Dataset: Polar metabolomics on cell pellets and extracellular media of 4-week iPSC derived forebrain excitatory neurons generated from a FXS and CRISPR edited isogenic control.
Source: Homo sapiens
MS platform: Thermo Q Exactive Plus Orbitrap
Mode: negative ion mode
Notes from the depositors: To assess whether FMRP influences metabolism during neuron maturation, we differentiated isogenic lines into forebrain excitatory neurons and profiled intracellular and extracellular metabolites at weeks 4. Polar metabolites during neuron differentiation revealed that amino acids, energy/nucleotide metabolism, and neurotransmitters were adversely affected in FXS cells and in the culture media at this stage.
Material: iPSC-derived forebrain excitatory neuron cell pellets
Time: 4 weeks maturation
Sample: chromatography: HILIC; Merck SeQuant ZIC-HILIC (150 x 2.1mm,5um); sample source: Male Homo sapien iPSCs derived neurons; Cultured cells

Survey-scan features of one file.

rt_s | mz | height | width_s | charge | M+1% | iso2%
552 | 297.956 | 1.3e5 | 6 | - | - | -
552 | 252.924 | 1.1e5 | 5 | - | - | -
552 | 234.914 | 1.0e5 | 4 | - | - | -
553 | 291.013 | 1.1e5 | 14 | - | - | -
553 | 108.019 | 1.1e5 | 7 | - | - | -
555 | 91.029 | 5.5e5 | 6 | - | - | -
555 | 107.024 | 1.6e5 | 12 | - | - | -
555 | 357.948 | 1.6e5 | 10 | - | - | -
555 | 114.018 | 1.2e5 | 17 | - | - | -
555 | 177.077 | 1.2e5 | 12 | - | - | -
555 | 149.046 | 1.2e5 | 10 | - | - | -
556 | 134.035 | 3.2e5 | 12 | - | - | -
556 | 159.067 | 2.2e5 | 13 | - | - | -
556 | 160.051 | 1.2e5 | 10 | - | - | -
558 | 131.035 | 4.1e5 | 7 | - | - | -
558 | 118.040 | 3.8e5 | 10 | - | - | -
558 | 157.051 | 3.1e5 | 12 | - | - | -
558 | 130.040 | 3.1e5 | 10 | - | - | -
558 | 171.067 | 3.0e5 | 12 | - | - | -
558 | 90.008 | 2.8e5 | 12 | - | - | -
558 | 133.051 | 2.7e5 | 12 | - | - | -
558 | 175.062 | 2.6e5 | 10 | - | - | -
558 | 187.062 | 1.8e5 | 9 | - | - | -
558 | 96.965 | 1.7e5 | 9 | - | - | -
558 | 96.959 | 1.7e5 | 9 | - | - | -
558 | 172.062 | 1.4e5 | 10 | - | - | -
558 | 133.040 | 1.3e5 | 12 | - | - | -
560 | 457.889 | 1.1e5 | 14 | 1 | 15 | -
562 | 219.978 | 1.2e5 | 19 | - | - | -
563 | 194.936 | 1.8e5 | 7 | - | - | -
563 | 316.869 | 1.7e5 | 16 | - | - | -
563 | 118.950 | 1.4e5 | 24 | - | - | -
563 | 176.927 | 1.4e5 | 9 | - | - | -
563 | 133.008 | 1.3e5 | 10 | - | - | -
565 | 98.973 | 5.9e5 | 14 | - | - | -
565 | 80.962 | 2.5e5 | 19 | - | - | -
565 | 133.065 | 1.3e5 | 14 | - | - | -
565 | 261.109 | 1.1e5 | 22 | - | - | -
565 | 215.009 | 1.0e5 | 280 | - | - | -
565 | 610.801 | 1.5e5 | 18 | - | - | -
566 | 115.075 | 5.6e5 | 181 | - | - | -
566 | 390.901 | 5.4e5 | 20 | - | - | -
566 | 196.950 | 3.9e5 | 22 | - | - | -
566 | 142.050 | 3.5e5 | 64 | - | - | -
566 | 178.939 | 2.9e5 | 19 | - | - | -
568 | 488.878 | 1.7e5 | 17 | - | - | -
568 | 333.060 | 4.2e5 | 25 | 1 | 13 | -
568 | 436.828 | 1.5e5 | 26 | - | - | -
569 | 216.928 | 6.2e5 | 81 | - | - | -
569 | 225.061 | 2.8e5 | 12 | - | - | -
569 | 96.938 | 1.4e5 | 10 | - | - | -
569 | 298.859 | 1.3e5 | 12 | - | - | -
569 | 198.917 | 1.3e5 | 81 | - | - | -
569 | 97.028 | 1.0e5 | 32 | - | - | -
569 | 177.040 | 9.5e4 | 17 | - | - | -
571 | 210.007 | 5.8e5 | 16 | - | - | -
571 | 74.023 | 5.3e5 | 23 | - | - | -
571 | 152.995 | 2.3e5 | 22 | - | - | -
571 | 141.018 | 2.0e5 | 16 | - | - | -
571 | 409.146 | 1.9e5 | 26 | - | - | -
571 | 136.050 | 1.4e5 | 9 | - | - | -
571 | 176.929 | 1.1e5 | 6 | - | - | -
571 | 123.901 | 1.1e5 | 42 | - | - | -
571 | 196.894 | 1.1e5 | 69 | - | - | -
572 | 412.883 | 3.5e5 | 27 | - | - | -
572 | 135.017 | 2.9e5 | 16 | - | - | -
572 | 398.886 | 1.7e5 | 14 | - | - | -
572 | 96.976 | 1.7e5 | 7 | - | - | -
572 | 423.162 | 1.6e5 | 30 | - | - | -
572 | 72.992 | 1.3e5 | 17 | - | - | -
573 | 125.023 | 3.0e5 | 14 | - | - | -
573 | 277.033 | 2.7e5 | 14 | 1 | 10 | -
573 | 71.012 | 2.4e5 | 13 | - | - | -
573 | 133.008 | 2.0e5 | 14 | - | - | -
573 | 297.153 | 1.7e5 | 33 | 1 | 21 | -
573 | 133.018 | 1.7e5 | 20 | - | - | -
573 | 78.960 | 1.6e5 | 19 | - | - | -
573 | 412.870 | 1.5e5 | 31 | - | - | -
575 | 131.035 | 7.0e5 | 10 | - | - | -
575 | 87.007 | 5.9e5 | 17 | - | - | -
575 | 236.903 | 4.6e5 | 36 | - | - | -
575 | 96.959 | 4.4e5 | 33 | - | - | -
575 | 311.169 | 4.3e5 | 36 | 1 | 18 | 1
575 | 136.050 | 3.5e5 | 4 | - | - | -
575 | 96.971 | 3.0e5 | 10 | - | - | -
575 | 238.977 | 2.1e5 | 14 | - | - | -
575 | 170.996 | 1.9e5 | 113 | - | - | -
575 | 116.024 | 1.6e5 | 10 | - | - | -
575 | 319.037 | 1.4e5 | 16 | - | - | -
575 | 159.029 | 1.3e5 | 17 | - | - | -
575 | 276.980 | 1.1e5 | 13 | - | - | -
575 | 191.057 | 9.5e4 | 9 | - | - | -
575 | 314.906 | 6.5e5 | 43 | - | - | -
575 | 339.200 | 1.5e5 | 36 | - | - | -
576 | 80.964 | 4.0e5 | 52 | - | - | -
576 | 325.185 | 4.0e5 | 37 | - | - | -
576 | 265.148 | 1.9e5 | 36 | 1 | 23 | -
576 | 317.058 | 1.4e5 | 16 | 1 | 19 | -
577 | 445.054 | 4.4e5 | 16 | - | - | -
579 | 289.033 | 2.8e5 | 14 | 1 | 9 | -
